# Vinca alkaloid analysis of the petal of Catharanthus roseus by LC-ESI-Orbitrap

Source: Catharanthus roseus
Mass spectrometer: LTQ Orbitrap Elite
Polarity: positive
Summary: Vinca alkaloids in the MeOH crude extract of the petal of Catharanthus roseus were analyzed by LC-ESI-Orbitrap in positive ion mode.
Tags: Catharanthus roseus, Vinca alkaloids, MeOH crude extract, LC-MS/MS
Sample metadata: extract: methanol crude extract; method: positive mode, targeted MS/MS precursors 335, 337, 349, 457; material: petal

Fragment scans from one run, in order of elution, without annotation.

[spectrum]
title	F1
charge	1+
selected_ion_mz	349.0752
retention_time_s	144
m/z;relative abundance (%)
349.0752;100
333.1572;11
321.1609;32
317.1637;15
317.1289;59
305.1300;5
298.1383;5
297.1296;9
293.0277;5
289.1326;28
248.1288;18
247.1220;40
233.1067;8
214.2589;5
210.1087;5
191.0333;11
118.9175;4

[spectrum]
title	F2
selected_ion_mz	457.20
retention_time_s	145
m/z;relative abundance (%)
439.2202;8
429.2146;100
425.2023;6
397.2122;66
388.1851;11
376.1860;9
367.1983;11
270.1344;11
254.1387;10
242.1400;5
188.1077;9
144.0824;4

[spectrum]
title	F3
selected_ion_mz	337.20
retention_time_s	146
m/z;relative abundance (%)
328.6778;100
320.1640;66
308.1638;5
305.1645;27

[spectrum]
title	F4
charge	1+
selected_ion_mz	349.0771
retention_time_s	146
m/z;relative abundance (%)
349.0771;100
340.1784;29
335.1749;6
334.1450;4
331.1745;5
321.1617;48
319.1734;25
317.1645;26
317.1285;39
310.1693;3
308.0850;17
297.1310;9
289.1341;12
248.1304;13
247.1232;43
233.1071;10
228.1026;3
185.0427;17

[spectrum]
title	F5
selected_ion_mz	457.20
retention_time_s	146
m/z;relative abundance (%)
448.6911;9
439.2209;11
429.2151;44
427.2029;5
425.2061;16
424.8377;5
397.2130;100
380.3152;4
367.2014;63
337.1825;9
265.0435;5
265.0183;5
260.2860;5
188.1076;20

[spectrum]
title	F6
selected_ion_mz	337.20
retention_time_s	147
m/z;relative abundance (%)
328.6786;43
320.1642;100
308.1635;9
305.1647;36

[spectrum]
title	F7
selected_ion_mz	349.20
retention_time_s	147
m/z;relative abundance (%)
340.1779;9
334.1453;8
334.1088;6
333.1426;13
321.1611;54
319.1712;13
317.1649;48
317.1294;100
306.1191;9
298.1400;11
297.1307;20
289.1695;10
289.1337;24
248.1302;22
247.1225;59
242.1188;12
233.1087;14
197.1064;19

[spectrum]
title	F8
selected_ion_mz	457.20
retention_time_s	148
m/z;relative abundance (%)
448.2052;9
443.2053;10
439.2199;14
429.2142;13
425.1636;6
397.2126;100
372.1607;5
337.1814;37
336.1789;10
335.1754;10
334.9171;5
308.1485;4
210.9692;5
188.1062;19

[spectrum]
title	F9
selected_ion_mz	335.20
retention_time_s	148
m/z;relative abundance (%)
326.6618;100
303.1490;44
275.1535;5
275.1178;4
228.1018;13

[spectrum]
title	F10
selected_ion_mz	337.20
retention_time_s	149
m/z;relative abundance (%)
328.6783;20
320.1642;100
308.1641;9
305.1646;39

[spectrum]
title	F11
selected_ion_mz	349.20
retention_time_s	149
m/z;relative abundance (%)
340.1771;4
333.1382;7
321.1597;49
319.1714;6
319.1396;8
317.1628;20
317.1285;100
306.1159;8
297.1295;9
296.1827;4
289.1333;25
289.0947;7
289.0594;27
248.1292;15
247.1224;52
233.1061;10
182.0822;5
145.0471;4

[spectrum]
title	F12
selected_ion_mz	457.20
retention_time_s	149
m/z;relative abundance (%)
440.9050;4
439.2188;14
429.2151;9
427.2048;10
408.1768;7
397.2122;100
337.1870;12
290.2766;4
286.7603;4
188.1074;15
146.1928;4

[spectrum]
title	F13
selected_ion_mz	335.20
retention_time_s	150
m/z;relative abundance (%)
326.6613;83
303.1486;87
275.1538;10
275.1158;5
228.1015;100
168.0803;4

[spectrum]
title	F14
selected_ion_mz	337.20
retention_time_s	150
m/z;relative abundance (%)
328.6773;100
320.1642;80
308.1643;7
305.1646;36
228.1020;4

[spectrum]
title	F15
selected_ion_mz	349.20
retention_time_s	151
m/z;relative abundance (%)
340.6504;8
340.1484;32
333.1427;13
321.1597;39
319.1731;5
317.1645;47
317.1286;100
289.1702;4
289.1317;19
289.0589;19
275.1581;4
248.1300;7
247.1227;33
242.1179;13
233.1075;6
228.1021;12
210.0908;10
144.0808;8

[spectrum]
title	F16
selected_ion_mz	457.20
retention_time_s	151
m/z;relative abundance (%)
448.1962;27
443.2071;84
439.2270;24
437.2187;5
429.2150;8
427.1921;60
422.1968;12
421.1924;11
418.1879;12
413.1954;24
407.9827;6
397.2130;100
365.1808;5
283.2767;5
252.1567;9
251.8963;5
251.1540;6
188.1084;19

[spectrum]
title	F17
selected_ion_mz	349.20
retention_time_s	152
m/z;relative abundance (%)
333.1396;7
331.1437;6
321.1601;23
317.1644;73
317.1276;100
306.1176;5
289.1692;11
289.1328;25
289.0977;8
263.1173;7
263.0815;7
261.1381;20
248.1309;5
247.1227;33
242.1168;13
233.1078;6
228.1022;7
210.0915;16

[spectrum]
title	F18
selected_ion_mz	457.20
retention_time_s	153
m/z;relative abundance (%)
429.2131;23
427.2169;5
425.2047;4
414.1893;9
397.2122;65
383.1956;7
365.1850;7
354.1700;54
351.1791;55
323.1712;11
297.1964;19
266.1547;7
188.1070;100
187.0990;6
173.0834;7

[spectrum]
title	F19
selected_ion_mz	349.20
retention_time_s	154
m/z;relative abundance (%)
321.1602;15
317.1639;7
317.1284;100
289.1320;16
263.0825;15
248.1322;5
247.1231;18

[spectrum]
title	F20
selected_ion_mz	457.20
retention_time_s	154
m/z;relative abundance (%)
429.2123;22
427.2162;7
425.2056;16
397.2121;100
381.2176;15
365.1818;5
355.1989;7
354.1703;26
351.1784;47
339.2047;12
323.1724;15
297.1955;7
188.1066;60

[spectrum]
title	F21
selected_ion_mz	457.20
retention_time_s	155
m/z;relative abundance (%)
439.9914;5
439.1832;27
429.2157;6
427.2174;26
426.7176;8
415.1849;22
397.2163;79
397.1726;100
381.7803;5
366.6786;4
351.1778;17
337.1905;5
290.0168;4
270.0594;4
248.0811;5
239.1610;4
221.8563;4
188.1081;17

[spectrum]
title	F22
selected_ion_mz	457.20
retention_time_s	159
m/z;relative abundance (%)
443.1781;15
436.1772;23
434.1766;82
427.2150;6
413.1168;27
404.1685;99
403.1640;8
397.2122;100
377.2072;21
376.7125;6
368.9790;10
354.0836;6
337.1873;26
311.2012;6
188.1084;20
150.1316;6
145.8512;6
143.0469;6

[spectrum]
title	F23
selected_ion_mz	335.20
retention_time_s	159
m/z;relative abundance (%)
326.6621;17
303.1492;19
228.1020;100
196.0757;5
168.0807;5

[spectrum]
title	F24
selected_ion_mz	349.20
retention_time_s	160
m/z;relative abundance (%)
321.1587;11
317.1275;100
295.1068;8
289.1329;5
277.0967;5
263.0809;46

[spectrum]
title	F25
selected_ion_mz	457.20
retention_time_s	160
m/z;relative abundance (%)
448.7099;5
439.2194;7
434.1764;29
427.2177;21
415.1827;9
413.1134;8
404.1689;30
397.2123;100
397.1715;19
377.2036;8
351.1750;6
337.1843;8
297.1590;23
282.1310;9
257.8317;6
201.9618;4
190.0860;9
188.1061;17

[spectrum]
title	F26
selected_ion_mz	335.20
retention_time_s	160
m/z;relative abundance (%)
326.6612;6
319.1466;18
307.1563;9
303.1486;34
292.1244;6
275.1529;8
236.1396;9
235.1351;43
234.1272;9
228.1015;100
196.0755;6
168.0804;9

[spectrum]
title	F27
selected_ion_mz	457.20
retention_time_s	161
m/z;relative abundance (%)
448.7050;8
448.2094;6
439.2550;8
434.1733;19
429.1988;6
425.1599;5
421.0430;5
397.2120;100
350.1211;22
349.1181;7
277.7316;4
266.2748;5
256.9964;5
220.7657;5
216.8916;5
188.1077;19

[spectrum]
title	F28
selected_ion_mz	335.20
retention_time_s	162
m/z;relative abundance (%)
326.6619;18
319.1471;31
307.1558;11
303.1488;46
292.1243;8
275.1541;7
236.1396;11
235.1352;56
234.1277;9
228.1016;100
220.1126;5
196.0752;5
168.0803;7

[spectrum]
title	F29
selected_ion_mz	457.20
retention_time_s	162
m/z;relative abundance (%)
448.7051;9
448.2089;6
439.2235;15
434.1687;7
427.2107;7
397.2113;100
350.1195;6
337.1836;6
188.1062;17

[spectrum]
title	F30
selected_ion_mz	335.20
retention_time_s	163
m/z;relative abundance (%)
326.6623;7
319.1482;4
303.1490;29
275.1544;9
235.1357;9
228.1018;100
168.0806;5
